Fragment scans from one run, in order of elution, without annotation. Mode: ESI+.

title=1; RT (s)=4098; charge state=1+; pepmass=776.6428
mz|Intensity
184.0144|100
185.8992|17
520.5271|37
524.4706|7
548.4589|19
652.4562|27
712.1906|7
717.6420|13
733.9580|10
758.4487|36
759.4851|20
761.0204|14
762.4637|21
END

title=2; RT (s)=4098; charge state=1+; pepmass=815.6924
mz|Intensity
184.0945|100
185.0858|10
253.2586|37
307.3411|4
355.1203|12
390.3279|7
423.5136|9
461.3016|7
464.2060|10
563.7463|28
585.5681|81
606.4039|6
607.7346|16
620.7477|16
630.3269|8
633.7217|17
674.7864|6
683.8883|6
698.4514|15
703.5129|12
711.3721|6
754.5638|13
755.5673|7
756.5228|16
759.7147|13
770.8109|7
772.5554|13
783.9807|10
797.7605|53
801.8916|5
806.7408|21
END

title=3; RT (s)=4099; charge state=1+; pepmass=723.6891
mz|Intensity
296.1952|4
361.3299|32
364.2798|100
373.4247|6
411.4571|6
459.2072|4
468.1674|6
500.6084|7
552.5175|4
555.5703|5
577.5195|4
620.0593|6
625.6879|10
660.9534|7
663.8225|6
666.6161|7
681.5868|41
689.5653|6
705.9056|20
706.7284|73
707.5867|13
715.9629|9
END

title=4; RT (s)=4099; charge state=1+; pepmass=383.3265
mz|Intensity
131.0157|5
157.0586|18
158.1094|4
159.1468|4
183.0290|7
192.1476|7
200.1173|6
239.2060|4
243.2017|7
248.2564|9
254.1240|7
255.1787|7
257.1959|4
272.1543|9
274.3260|5
283.1133|5
295.3002|8
310.3411|5
324.2610|7
326.0894|6
327.0436|87
328.0278|12
340.8712|9
342.1440|7
356.3823|5
365.2505|15
366.3668|100
367.0567|9
END

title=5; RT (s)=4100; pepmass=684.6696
mz|Intensity
95.0843|5
118.1345|6
149.0428|26
173.1852|5
207.9642|7
221.0807|38
223.7984|5
225.0399|23
227.0158|6
239.0904|13
252.1336|5
264.9113|5
266.2787|10
268.0811|6
281.0465|8
285.0063|17
299.0594|14
338.3852|5
341.0132|73
342.0124|12
355.0655|63
356.0654|21
359.0233|100
360.0231|21
383.3196|11
403.2649|6
411.3345|11
429.0835|76
430.0825|16
467.4031|30
524.1217|5
536.5196|6
570.5296|6
633.4775|6
END

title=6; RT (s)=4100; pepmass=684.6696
mz|Intensity
340.9374|14
342.0855|5
355.1760|6
356.0831|6
411.3364|5
429.0916|68
430.1139|25
439.4585|8
467.4683|13
495.4482|4
579.7461|4
649.7015|60
666.6039|36
667.6433|100
668.2765|6
END

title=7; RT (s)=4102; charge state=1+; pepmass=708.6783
mz|Intensity
663.4714|5
673.7101|93
690.6499|19
691.6951|100
END

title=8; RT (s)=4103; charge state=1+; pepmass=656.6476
mz|Intensity
185.1489|3
211.1664|2
289.3313|4
294.7577|4
372.2762|6
383.3826|13
400.3216|5
439.4854|16
441.2086|3
467.4600|8
482.4998|6
484.3385|5
485.2212|10
495.5596|2
509.5872|2
536.3157|3
537.7325|2
541.4507|4
551.8121|8
572.5539|4
582.8963|4
585.4517|3
596.4922|8
597.4185|4
598.8030|10
599.5638|2
600.7430|6
608.4150|3
612.1547|4
613.6285|4
621.6862|47
638.6830|53
639.7404|52
640.9901|4
648.1313|5
656.6519|100
END

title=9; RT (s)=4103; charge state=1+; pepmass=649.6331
mz|Intensity
95.0844|30
96.0879|7
97.1001|100
98.1034|34
109.0999|17
110.1034|6
111.1155|40
112.1190|18
121.0993|4
123.1154|8
125.1311|8
END

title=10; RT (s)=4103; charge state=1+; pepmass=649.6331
mz|Intensity
276.3395|4
298.3119|4
317.3780|4
374.3647|48
375.3805|42
392.4169|100
393.4215|70
631.6004|9
END

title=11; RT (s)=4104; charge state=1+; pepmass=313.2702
mz|Intensity
97.1105|11
109.0612|21
123.1372|15
137.1347|8
221.2764|8
239.1938|65
257.2372|100
295.1974|10
END

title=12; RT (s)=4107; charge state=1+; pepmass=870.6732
mz|Intensity
184.0169|38
208.1790|6
461.2927|29
462.1725|96
463.2376|7
490.4506|9
543.5580|11
544.2679|12
545.5266|8
552.6852|7
558.3148|25
559.2196|12
571.4945|9
572.5258|7
575.6227|10
586.6613|8
589.5781|5
606.0042|5
613.7028|6
634.6255|8
642.7764|6
671.7133|17
724.7927|13
745.7781|8
746.6362|100
756.0020|6
770.2051|5
810.3452|6
811.6395|22
834.0077|14
834.9817|6
836.7529|7
838.5299|12
852.0648|10
852.8292|22
853.7982|25
END

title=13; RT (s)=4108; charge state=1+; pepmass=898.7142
mz|Intensity
184.0647|33
464.4249|12
487.1766|9
489.1981|100
490.3130|47
492.3482|19
520.6071|20
546.3409|11
569.4820|30
570.5667|14
572.5150|8
573.7914|13
574.5678|8
578.5692|8
586.3654|8
592.0533|11
595.5818|10
605.7407|10
616.5114|7
618.6570|16
633.4382|8
642.7609|10
643.6840|8
644.5903|15
670.5942|14
715.4073|8
743.0668|8
752.8373|7
811.3993|10
838.6301|11
839.7605|25
851.7828|10
880.0309|39
880.7537|21
881.9028|54
882.8976|7
END

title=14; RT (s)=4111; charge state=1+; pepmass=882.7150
mz|Intensity
183.9731|100
185.0466|11
600.4281|4
822.6493|8
823.6951|26
864.7827|16
END

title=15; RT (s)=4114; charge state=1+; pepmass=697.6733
mz|Intensity
171.0860|4
187.1462|5
221.0768|6
311.3210|50
312.2856|43
349.2604|5
385.3772|5
475.3929|5
515.3736|5
523.5677|7
565.5715|4
577.5758|6
585.8607|5
596.6505|4
599.4970|42
636.4791|7
637.5112|17
638.9072|10
639.7206|9
644.2491|5
654.4628|4
655.5383|9
662.5869|12
665.6326|5
667.5002|4
679.6530|100
680.5853|61
681.5195|16
END

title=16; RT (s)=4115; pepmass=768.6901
mz|Intensity
184.1226|27
467.5212|14
468.4442|52
469.5350|42
493.5063|13
494.4545|32
495.5685|43
496.6037|18
497.5060|14
522.5304|16
523.5979|28
549.5978|5
550.5984|17
551.6276|32
577.6482|8
578.6460|30
579.6853|59
627.6289|19
709.5756|100
710.8339|5
750.8116|8
751.7611|28
END

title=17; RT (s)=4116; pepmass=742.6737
mz|Intensity
146.9798|11
184.0709|100
313.2490|5
467.4030|9
468.4069|26
469.4093|27
496.4375|11
497.4403|12
524.4673|8
525.4715|11
537.5176|17
552.4993|10
553.5016|14
559.5002|5
601.5112|5
683.4896|44
END

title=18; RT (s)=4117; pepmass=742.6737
mz|Intensity
184.0734|9
440.4119|10
441.4931|11
467.4581|33
468.4597|100
469.4566|97
495.5182|11
496.4760|40
497.4695|40
523.6702|10
524.5333|25
525.5492|48
551.5198|9
552.5845|47
553.5502|79
581.6957|4
601.5842|14
683.6443|87
684.5601|27
723.7373|9
724.6909|24
725.5980|10
END

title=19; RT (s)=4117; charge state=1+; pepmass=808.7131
mz|Intensity
146.9797|22
184.0708|100
185.0742|8
186.0753|6
603.5238|8
625.5068|15
749.4919|4
END

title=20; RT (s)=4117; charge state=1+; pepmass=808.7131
mz|Intensity
412.2631|6
477.3791|6
522.4799|4
527.5494|5
529.2595|7
531.5855|12
545.5951|8
548.5991|5
555.5900|8
571.6803|10
583.5959|4
597.6392|7
603.7091|5
608.5488|5
609.7606|4
625.5492|4
628.8691|11
644.8531|5
650.8419|8
737.6143|6
748.6227|7
749.6412|100
750.8069|20
752.8549|10
765.7572|12
791.1378|10
END

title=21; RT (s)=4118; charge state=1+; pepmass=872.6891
mz|Intensity
184.0667|80
184.9349|24
319.7541|16
464.5080|32
465.4353|38
489.2400|13
490.2786|32
492.5256|43
505.3812|27
542.1381|38
543.1256|37
560.3595|14
561.3337|18
563.7009|28
571.7148|25
576.5497|21
577.4657|21
589.5409|71
593.6432|66
595.6631|17
615.5302|100
616.7058|32
617.6606|37
636.1337|19
731.8737|33
748.4508|35
749.4247|16
809.0317|27
813.8319|19
826.9957|43
828.7198|12
842.9062|77
852.7273|16
854.9790|24
856.1765|58
864.3057|49
END

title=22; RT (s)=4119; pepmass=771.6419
mz|Intensity
184.1191|5
467.4327|13
489.4504|63
493.4610|9
495.5077|4
515.4503|60
517.4386|21
543.5554|22
545.4841|7
571.5259|40
577.6113|15
599.5699|100
600.2536|4
711.9438|6
712.6511|18
753.8820|7
END

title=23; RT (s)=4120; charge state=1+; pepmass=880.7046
mz|Intensity
184.0047|100
594.5811|5
739.6774|9
820.7008|36
821.6766|62
837.7733|10
END

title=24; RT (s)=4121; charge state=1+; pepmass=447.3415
mz|Intensity
141.1581|61
148.9062|9
289.1150|100
307.1200|31
389.0861|6
429.3397|40
430.4206|10
END

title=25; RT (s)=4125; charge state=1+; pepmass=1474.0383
mz|Intensity
573.4905|17
576.6906|22
599.7621|27
601.5657|53
602.5553|34
603.5914|31
847.5695|20
853.5762|50
854.5330|40
870.5492|24
871.5018|28
872.8468|53
873.5245|43
874.5326|68
875.6367|100
876.6774|33
878.8309|17
881.6873|33
898.6447|30
900.3695|71
924.4910|23
1070.7616|19
1081.8071|20
1091.3506|50
1106.7512|19
1183.7281|19
1223.7744|33
1340.9879|30
1394.1835|24
1414.2535|23
1418.2612|28
1426.7559|19
1439.2153|28
1446.7457|33
1457.1398|52
1458.0211|26
END

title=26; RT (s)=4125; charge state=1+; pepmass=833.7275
mz|Intensity
184.0710|100
185.0745|29
186.0753|26
747.4811|5
END

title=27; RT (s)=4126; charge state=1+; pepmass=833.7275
mz|Intensity
184.0446|97
185.1118|22
186.0368|38
354.8986|20
464.4324|12
474.4576|62
492.4289|20
518.6974|13
521.6011|14
535.5723|43
549.3780|20
552.4589|14
563.6932|15
567.5472|16
568.9509|12
572.5995|14
581.4647|21
594.6676|15
635.6299|30
649.5367|16
651.6612|15
652.5870|11
665.6779|13
677.6289|18
694.5820|14
708.7073|14
741.5382|12
747.5818|100
763.7782|14
774.5897|35
775.6084|92
776.6440|46
791.5144|21
816.8073|68
817.8140|62
818.7668|10
END

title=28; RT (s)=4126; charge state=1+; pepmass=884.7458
mz|Intensity
184.0397|48
185.2314|22
191.1706|12
339.3022|13
465.4766|9
477.3095|14
592.6245|18
601.7074|16
602.6378|9
603.6483|46
605.7003|48
611.7867|17
617.7286|26
629.5538|55
631.6524|25
643.6837|14
656.8250|37
677.6364|15
679.4525|24
689.4036|11
691.4708|14
761.9243|32
772.7344|22
798.4048|9
823.2595|58
824.8118|11
825.5773|16
826.8322|41
838.6538|22
849.0951|30
866.3774|100
867.3354|66
868.2716|29
875.4128|20
877.6686|20
881.7249|14
END

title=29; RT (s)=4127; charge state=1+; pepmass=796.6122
mz|Intensity
95.0844|13
97.1000|4
109.0998|9
121.0996|5
123.1153|4
124.9983|6
135.1150|5
146.9799|5
184.0708|100
185.0744|12
493.4186|12
495.4343|7
515.4001|5
519.4337|5
521.4484|5
547.4637|4
575.4957|6
603.5248|5
END

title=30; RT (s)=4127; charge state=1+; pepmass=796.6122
mz|Intensity
184.0703|13
489.4982|4
493.5193|11
495.5370|5
515.4375|100
516.6147|5
517.5122|39
519.6517|5
541.4086|44
543.4548|52
547.4305|7
569.5244|37
571.5535|10
575.4940|7
597.6104|76
599.6929|8
603.6146|11
625.5223|70
626.4322|9
653.6697|5
738.6461|41
779.7598|11
END

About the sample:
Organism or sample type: Homo sapiens
Acquired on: LTQ Orbitrap Velos
Preparation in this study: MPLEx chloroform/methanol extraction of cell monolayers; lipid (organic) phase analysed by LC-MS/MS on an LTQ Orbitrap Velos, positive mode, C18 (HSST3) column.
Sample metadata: time: 7 h; method: lipidomics LC-MS/MS, positive mode, C18 column, LTQ Orbitrap Velos; treatment: pandemic H1N1 influenza virus (Cal04); extract: MPLEx chloroform/methanol, organic phase (lipids); strain: Calu-3; material: cultured lung cells, lipid extract
Data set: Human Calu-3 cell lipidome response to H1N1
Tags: omics, lipidomics, H7N9
Accession: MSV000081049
